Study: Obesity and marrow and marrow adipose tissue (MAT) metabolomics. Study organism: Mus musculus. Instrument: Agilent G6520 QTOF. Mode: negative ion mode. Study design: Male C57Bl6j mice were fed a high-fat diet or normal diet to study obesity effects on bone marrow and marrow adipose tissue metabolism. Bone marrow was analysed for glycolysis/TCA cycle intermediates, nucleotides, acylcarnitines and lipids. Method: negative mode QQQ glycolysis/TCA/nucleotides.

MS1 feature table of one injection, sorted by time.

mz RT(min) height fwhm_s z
367.069 16.07 1.1e3 89 -
360.146 16.07 1.0e3 30 -
374.151 16.07 9.0e2 5 -
328.020 16.07 7.6e2 10 -
59.015 16.09 8.9e2 9 -
491.275 16.10 1.1e3 30 -
532.309 16.10 8.4e2 10 -
180.992 16.12 9.7e2 123 -
519.281 16.14 1.1e3 42 -
546.314 16.14 8.8e2 57 -
514.298 16.15 1.2e3 18 -
458.227 16.15 1.1e3 45 -
155.949 16.15 9.9e2 105 -
235.924 16.15 9.6e2 29 -
360.142 16.15 9.3e2 8 -
418.233 16.17 1.4e3 13 -
697.359 16.17 1.0e3 5 -
528.292 16.17 8.9e2 26 -
259.822 16.22 1.0e3 10 -
177.037 16.22 9.8e2 16 -
272.890 16.22 9.2e2 97 -
128.036 16.22 7.7e2 60 -
499.280 16.24 1.3e3 44 -
519.276 16.24 9.6e2 17 -
477.276 16.24 9.1e2 15 -
459.215 16.24 8.9e2 11 -
209.069 16.24 8.4e2 10 -
325.173 16.25 1.5e3 50 -
330.981 16.25 1.0e3 8 -
291.103 16.25 9.5e2 15 -
435.284 16.25 8.3e2 40 -
417.190 16.25 7.8e2 25 -
260.923 16.27 9.7e2 18 -
153.870 16.27 9.6e2 68 -
275.110 16.27 9.4e2 15 -
432.266 16.27 9.2e2 26 -
367.888 16.27 8.6e2 65 -
156.948 16.29 1.1e3 11 -
270.938 16.29 9.0e2 13 -
518.287 16.29 8.5e2 31 -
